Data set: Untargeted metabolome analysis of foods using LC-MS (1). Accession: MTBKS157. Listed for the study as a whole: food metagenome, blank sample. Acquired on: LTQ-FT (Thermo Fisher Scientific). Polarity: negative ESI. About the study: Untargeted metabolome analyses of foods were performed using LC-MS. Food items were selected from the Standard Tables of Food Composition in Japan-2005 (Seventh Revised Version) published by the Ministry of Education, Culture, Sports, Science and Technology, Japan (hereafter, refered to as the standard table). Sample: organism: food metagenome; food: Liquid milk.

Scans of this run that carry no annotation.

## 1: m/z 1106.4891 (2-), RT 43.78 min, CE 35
peaks = [(1060.5217, 14), (1062.5674, 13), (1075.5526, 33), (1076.1597, 16), (1082.5844, 38), (1084.6151, 100), (1088.5389, 14), (1089.1526, 17), (1091.4973, 33), (1687.6493, 17)]

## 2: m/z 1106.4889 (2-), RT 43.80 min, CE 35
peaks = [(1060.5365, 13), (1073.7520, 10), (1075.4832, 20), (1076.2009, 29), (1082.8367, 39), (1084.7639, 100), (1088.8307, 30), (1089.6646, 11), (1091.8431, 44), (1687.7115, 14)]

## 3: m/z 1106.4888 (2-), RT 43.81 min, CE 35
peaks = [(525.3048, 13), (1060.6069, 18), (1069.5564, 11), (1075.6595, 59), (1082.7178, 42), (1084.5060, 100), (1085.1179, 12), (1088.8149, 34), (1091.5299, 35), (1687.6908, 23)]

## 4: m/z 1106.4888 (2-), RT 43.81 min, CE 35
peaks = [(1075.7892, 34), (1076.6808, 18), (1082.8385, 41), (1084.8201, 100), (1085.6461, 27), (1088.9479, 35), (1089.7195, 18), (1091.4729, 18), (1092.2559, 23), (1687.7450, 15)]

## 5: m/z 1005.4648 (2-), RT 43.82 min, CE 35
peaks = [(821.7805, 18), (822.5828, 21), (843.8657, 32), (844.6611, 25), (962.1650, 19), (975.3713, 32), (982.4346, 21), (984.3450, 100), (985.0979, 25), (991.7678, 16)]

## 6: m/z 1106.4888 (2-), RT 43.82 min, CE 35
peaks = [(1070.2273, 14), (1076.0977, 22), (1076.7238, 28), (1083.2695, 48), (1085.2648, 100), (1086.1300, 13), (1089.3451, 34), (1090.2192, 12), (1091.9331, 16), (1092.6019, 24)]

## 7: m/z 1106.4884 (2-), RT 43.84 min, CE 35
peaks = [(1075.7059, 56), (1076.6621, 34), (1082.8307, 51), (1083.7139, 20), (1084.5179, 50), (1085.2318, 100), (1088.9607, 24), (1089.6561, 28), (1091.4915, 26), (1092.2383, 30)]

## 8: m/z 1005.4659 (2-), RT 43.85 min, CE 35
peaks = [(821.8467, 18), (835.1375, 11), (843.8973, 28), (844.6952, 18), (962.6853, 11), (975.3516, 24), (982.2491, 19), (984.2778, 100), (985.0792, 16), (991.2600, 20)]

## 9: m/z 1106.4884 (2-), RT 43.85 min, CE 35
peaks = [(1061.1429, 18), (1070.3302, 16), (1076.3196, 57), (1083.2539, 49), (1085.0236, 100), (1085.6776, 65), (1089.2859, 39), (1090.2428, 16), (1091.9226, 42), (1092.7390, 22)]

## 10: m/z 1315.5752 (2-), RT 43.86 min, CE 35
peaks = [(1213.9653, 18), (1216.6222, 22), (1222.6483, 17), (1231.6399, 100), (1271.6902, 8), (1283.6605, 32), (1284.6622, 10), (1291.5432, 13), (1293.5361, 14), (1990.9889, 26)]

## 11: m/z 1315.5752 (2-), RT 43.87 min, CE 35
peaks = [(1199.8909, 16), (1214.3276, 21), (1216.8724, 27), (1223.0314, 26), (1231.9810, 100), (1275.0796, 17), (1284.2346, 44), (1291.9739, 25), (1293.8962, 26), (1298.0569, 16)]

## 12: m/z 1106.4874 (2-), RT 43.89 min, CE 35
peaks = [(1069.7566, 18), (1075.8086, 39), (1076.6036, 26), (1082.7947, 39), (1084.8569, 100), (1085.5676, 27), (1088.8060, 21), (1089.7455, 16), (1091.7932, 37), (1687.7250, 13)]

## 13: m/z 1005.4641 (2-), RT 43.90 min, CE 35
peaks = [(821.8336, 17), (822.6412, 11), (844.1030, 45), (962.3507, 10), (975.1785, 23), (982.3289, 17), (984.2490, 100), (985.2485, 12), (991.0028, 14), (991.7280, 12)]

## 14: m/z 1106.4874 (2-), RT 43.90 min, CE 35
peaks = [(1061.1722, 11), (1076.2976, 39), (1077.1440, 11), (1083.0610, 16), (1083.7344, 18), (1085.2524, 100), (1089.0105, 13), (1089.7026, 22), (1091.9591, 24), (1092.6805, 17)]

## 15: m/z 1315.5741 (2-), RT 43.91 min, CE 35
peaks = [(1214.3018, 42), (1216.9017, 35), (1231.4937, 41), (1232.1687, 100), (1232.7771, 22), (1275.2610, 33), (1283.4216, 30), (1284.1046, 39), (1292.1082, 36), (1294.1921, 22)]

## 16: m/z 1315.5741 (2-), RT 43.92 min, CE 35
peaks = [(1199.6019, 23), (1214.0454, 21), (1231.5858, 100), (1261.4739, 8), (1274.9009, 14), (1283.6519, 18), (1284.8925, 8), (1291.5508, 19), (1293.6760, 19), (1297.5110, 8)]

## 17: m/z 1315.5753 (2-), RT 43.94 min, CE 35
peaks = [(1199.4650, 12), (1205.0679, 13), (1216.6321, 38), (1222.8086, 16), (1231.6227, 100), (1274.8376, 25), (1283.6067, 42), (1284.6625, 10), (1291.5537, 24), (1293.4600, 20)]

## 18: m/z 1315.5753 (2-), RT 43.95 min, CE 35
peaks = [(1210.5007, 21), (1215.0356, 27), (1217.8499, 30), (1232.4724, 100), (1275.5757, 24), (1284.6279, 43), (1285.6790, 20), (1292.6244, 36), (1294.4270, 24), (1299.1814, 16)]

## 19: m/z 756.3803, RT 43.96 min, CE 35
peaks = [(227.0818, 22), (266.1493, 4), (510.4106, 2), (586.3004, 3), (595.4630, 5), (621.3941, 3), (639.3128, 13), (738.3995, 100)]

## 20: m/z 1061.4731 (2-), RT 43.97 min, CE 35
peaks = [(965.3816, 5), (996.7058, 12), (1023.4857, 5), (1029.3433, 18), (1030.6029, 42), (1031.4811, 11), (1039.7935, 100), (1040.4323, 10), (1046.7026, 15), (1957.1375, 30)]

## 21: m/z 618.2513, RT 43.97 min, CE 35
peaks = [(273.2068, 16), (294.0168, 7), (342.1258, 5), (358.2957, 8), (459.3237, 74), (485.3302, 71), (489.3607, 8), (503.3814, 100), (599.5395, 9), (600.4169, 22)]

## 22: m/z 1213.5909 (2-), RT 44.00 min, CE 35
peaks = [(651.4872, 21), (951.7462, 33), (1180.7903, 19), (1189.9374, 100), (1192.8687, 49), (1195.5828, 30), (1196.3164, 50), (1198.8630, 76), (1376.6744, 19), (1982.4261, 31)]

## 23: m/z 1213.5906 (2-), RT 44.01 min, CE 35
peaks = [(651.3796, 23), (951.5806, 25), (1180.7424, 29), (1183.6471, 34), (1189.7083, 100), (1192.8264, 50), (1195.7819, 86), (1198.7461, 74), (1376.7128, 33), (1446.8193, 24)]

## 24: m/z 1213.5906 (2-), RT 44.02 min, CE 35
peaks = [(651.5626, 20), (951.7799, 27), (1180.9690, 19), (1189.9561, 100), (1190.7375, 24), (1192.9126, 38), (1195.9607, 61), (1196.8188, 38), (1198.6006, 36), (1199.3289, 50)]

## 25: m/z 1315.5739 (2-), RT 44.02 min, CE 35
peaks = [(1200.3430, 16), (1214.9211, 27), (1217.4458, 21), (1223.5380, 16), (1232.6940, 100), (1284.5992, 37), (1285.5427, 21), (1292.6370, 23), (1294.5876, 21), (1298.9396, 31)]

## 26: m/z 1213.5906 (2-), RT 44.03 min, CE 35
peaks = [(651.5200, 16), (951.9501, 23), (1181.3467, 23), (1184.3306, 24), (1190.3240, 100), (1191.1317, 20), (1193.3196, 58), (1196.4348, 95), (1197.3009, 16), (1199.4540, 84)]

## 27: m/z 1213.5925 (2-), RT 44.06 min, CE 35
peaks = [(651.4910, 19), (951.7920, 30), (1014.5063, 17), (1180.8848, 23), (1189.9360, 100), (1192.7042, 28), (1195.5366, 23), (1196.1660, 46), (1198.9219, 87), (1376.6888, 21)]

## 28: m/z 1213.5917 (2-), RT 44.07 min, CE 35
peaks = [(651.4401, 29), (951.5253, 31), (1180.8134, 27), (1183.7512, 22), (1189.7456, 100), (1192.7177, 49), (1196.0253, 74), (1198.6392, 73), (1376.6429, 29), (1757.8026, 27)]

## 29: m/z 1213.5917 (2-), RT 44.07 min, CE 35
peaks = [(651.4695, 22), (951.7321, 32), (1183.9690, 24), (1189.9897, 100), (1190.7072, 20), (1192.8607, 48), (1195.9830, 64), (1196.8074, 23), (1198.5884, 45), (1199.4097, 59)]

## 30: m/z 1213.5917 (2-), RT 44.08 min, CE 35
peaks = [(651.4591, 21), (952.0157, 30), (1184.1503, 21), (1190.1315, 67), (1190.8075, 58), (1193.1318, 30), (1193.7870, 30), (1196.4608, 88), (1199.3783, 100), (1377.6598, 18)]

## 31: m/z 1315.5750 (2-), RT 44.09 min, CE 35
peaks = [(1199.6407, 16), (1214.1046, 23), (1216.7754, 29), (1222.8167, 19), (1231.6901, 100), (1283.6244, 27), (1284.4791, 24), (1291.6511, 31), (1293.7692, 25), (1297.7252, 16)]

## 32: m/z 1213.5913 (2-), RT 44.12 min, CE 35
peaks = [(651.4430, 22), (951.4791, 14), (1189.9213, 100), (1192.6216, 20), (1193.2905, 27), (1196.0751, 65), (1198.6233, 30), (1199.2469, 44), (1376.7471, 26), (1446.6969, 15)]

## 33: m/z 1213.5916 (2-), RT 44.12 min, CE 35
peaks = [(651.4951, 26), (951.5436, 38), (1180.7385, 25), (1189.7261, 94), (1192.5806, 49), (1195.7711, 84), (1198.6355, 100), (1376.7355, 32), (1446.6857, 24), (1757.7928, 21)]

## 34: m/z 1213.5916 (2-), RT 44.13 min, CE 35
peaks = [(651.4724, 22), (951.8763, 37), (1183.8571, 24), (1189.8979, 100), (1190.6582, 41), (1192.9084, 46), (1195.8983, 62), (1196.5551, 46), (1198.9153, 99), (1199.6926, 24)]

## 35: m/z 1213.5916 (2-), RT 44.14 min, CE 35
peaks = [(951.9618, 24), (1181.3396, 16), (1190.4045, 100), (1191.2545, 17), (1193.0614, 29), (1193.8727, 23), (1196.3661, 75), (1197.2268, 24), (1199.1265, 36), (1199.8333, 51)]

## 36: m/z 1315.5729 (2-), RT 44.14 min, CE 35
peaks = [(1190.3311, 10), (1214.0791, 22), (1216.5901, 21), (1231.7732, 100), (1261.6758, 8), (1275.2263, 11), (1283.6965, 23), (1291.8024, 10), (1293.7703, 20), (1297.9629, 9)]

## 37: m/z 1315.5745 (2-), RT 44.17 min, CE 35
peaks = [(1214.1244, 18), (1216.8481, 28), (1222.4950, 23), (1231.7714, 100), (1283.8634, 42), (1285.0085, 26), (1291.9254, 20), (1293.5089, 35), (1294.2137, 20), (1298.1018, 18)]

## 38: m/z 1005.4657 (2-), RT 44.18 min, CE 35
peaks = [(821.6925, 38), (835.1252, 31), (843.6782, 31), (961.7024, 38), (968.8750, 19), (974.3409, 14), (975.0326, 33), (983.6426, 100), (987.8223, 25), (990.8805, 27)]

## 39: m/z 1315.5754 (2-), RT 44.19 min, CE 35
peaks = [(1200.6135, 13), (1215.2947, 14), (1217.3547, 19), (1223.7991, 26), (1232.4053, 100), (1275.6482, 14), (1283.8525, 27), (1284.7799, 39), (1292.8564, 16), (1294.7706, 18)]

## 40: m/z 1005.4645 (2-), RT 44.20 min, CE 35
peaks = [(657.6231, 22), (821.6475, 30), (828.6798, 17), (843.4987, 86), (855.1462, 17), (961.6866, 33), (974.7040, 59), (982.4540, 20), (983.4774, 100), (990.6328, 20)]

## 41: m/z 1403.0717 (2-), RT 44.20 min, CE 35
peaks = [(1311.8075, 26), (1314.9219, 36), (1350.2616, 44), (1358.9402, 27), (1372.5732, 100), (1373.8347, 29), (1379.3495, 70), (1381.1489, 86), (1385.3247, 50), (1388.0289, 37)]

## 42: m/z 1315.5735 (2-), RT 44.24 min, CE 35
peaks = [(1200.2671, 24), (1217.1859, 42), (1223.1377, 26), (1231.9817, 100), (1232.7090, 47), (1284.1437, 41), (1285.1104, 35), (1291.9480, 26), (1294.1119, 22), (1298.0803, 31)]

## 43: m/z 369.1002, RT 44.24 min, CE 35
peaks = [(289.1862, 2), (323.1437, 100), (351.1566, 8), (353.7197, 2)]

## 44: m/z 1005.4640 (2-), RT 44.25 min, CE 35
peaks = [(821.7563, 17), (835.0328, 12), (843.6304, 43), (961.7539, 18), (975.1924, 12), (981.8181, 17), (982.8787, 13), (983.7993, 80), (990.4990, 13), (1862.1556, 100)]

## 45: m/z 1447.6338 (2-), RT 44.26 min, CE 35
peaks = [(1308.6458, 13), (1374.9347, 10), (1403.9713, 11), (1407.9768, 40), (1408.6501, 16), (1417.1359, 100), (1421.3639, 35), (1426.0275, 30), (1430.0427, 96), (1430.7942, 28)]

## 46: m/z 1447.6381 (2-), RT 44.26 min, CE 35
peaks = [(1308.0762, 13), (1359.3259, 12), (1407.5446, 47), (1408.2402, 28), (1416.7990, 88), (1417.6185, 16), (1420.8798, 19), (1425.7803, 31), (1429.9263, 100), (1998.2557, 99)]

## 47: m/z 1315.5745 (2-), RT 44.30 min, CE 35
peaks = [(1200.0291, 29), (1217.1046, 32), (1222.9105, 26), (1231.9504, 100), (1232.6356, 32), (1275.0806, 20), (1283.2699, 22), (1284.3567, 30), (1294.2234, 25), (1298.1621, 32)]

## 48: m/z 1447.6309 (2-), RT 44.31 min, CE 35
peaks = [(1317.1052, 10), (1372.9542, 13), (1381.8026, 14), (1407.6115, 33), (1408.3719, 30), (1416.9054, 82), (1421.4657, 11), (1425.6034, 21), (1429.4171, 31), (1430.1431, 100)]

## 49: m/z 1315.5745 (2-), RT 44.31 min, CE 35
peaks = [(909.3219, 53), (1192.4492, 93), (1194.5852, 47), (1199.5696, 90), (1231.6926, 100), (1293.2391, 96), (1297.2642, 77), (1427.6433, 71), (1639.7548, 44), (1685.6498, 43)]

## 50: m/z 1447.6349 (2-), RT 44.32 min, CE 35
peaks = [(1394.9816, 17), (1408.3643, 29), (1416.8906, 64), (1417.6555, 14), (1421.0715, 14), (1421.8741, 18), (1425.5955, 18), (1426.4232, 22), (1429.5381, 36), (1430.4037, 100)]

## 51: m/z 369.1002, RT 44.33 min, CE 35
peaks = [(289.2376, 2), (323.1028, 100), (351.1306, 5)]

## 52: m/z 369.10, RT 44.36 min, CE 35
peaks = [(323.2116, 100), (325.2228, 6), (351.0800, 2)]

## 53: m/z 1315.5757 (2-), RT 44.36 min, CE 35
peaks = [(1214.4480, 15), (1217.1913, 29), (1223.2103, 26), (1232.0376, 100), (1232.6619, 36), (1275.0540, 16), (1284.5011, 28), (1292.0413, 27), (1292.7881, 18), (1301.4065, 14)]

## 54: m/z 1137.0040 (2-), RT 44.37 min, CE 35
peaks = [(1022.0536, 6), (1057.8939, 7), (1065.9098, 29), (1079.3472, 11), (1084.5537, 7), (1087.9138, 18), (1097.2300, 11), (1106.2104, 18), (1115.0562, 100), (1119.5565, 8)]

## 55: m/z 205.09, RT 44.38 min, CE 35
peaks = [(187.0986, 100)]

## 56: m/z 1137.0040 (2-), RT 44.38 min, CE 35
peaks = [(974.0573, 18), (1044.1874, 12), (1066.4556, 53), (1078.8990, 11), (1088.1194, 25), (1088.8350, 10), (1093.5688, 24), (1106.4446, 20), (1115.1265, 100), (1115.7563, 31)]

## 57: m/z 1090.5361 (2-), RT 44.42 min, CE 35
peaks = [(679.0135, 51), (1016.5944, 66), (1038.8505, 60), (1047.4421, 79), (1060.0070, 100), (1066.3699, 76), (1072.8879, 78), (1075.5146, 61), (1076.2522, 58), (1835.0134, 61)]

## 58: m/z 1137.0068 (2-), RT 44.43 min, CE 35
peaks = [(974.3508, 6), (1035.9133, 8), (1066.3563, 14), (1079.0959, 11), (1088.2369, 13), (1088.9386, 5), (1093.7638, 5), (1107.0825, 6), (1115.3984, 100), (1119.2605, 7)]

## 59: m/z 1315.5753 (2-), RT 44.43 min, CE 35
peaks = [(1116.5723, 17), (1187.4368, 18), (1199.7407, 25), (1207.8350, 21), (1216.5765, 25), (1220.7700, 40), (1231.4988, 100), (1251.3301, 16), (1283.6888, 52), (1297.7130, 25)]

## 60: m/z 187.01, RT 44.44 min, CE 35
peaks = [(75.0680, 5), (80.8727, 48), (92.8820, 7), (107.0255, 100), (109.0668, 4), (124.9962, 4), (142.9481, 7), (144.8304, 4), (169.1241, 6), (171.0446, 76)]
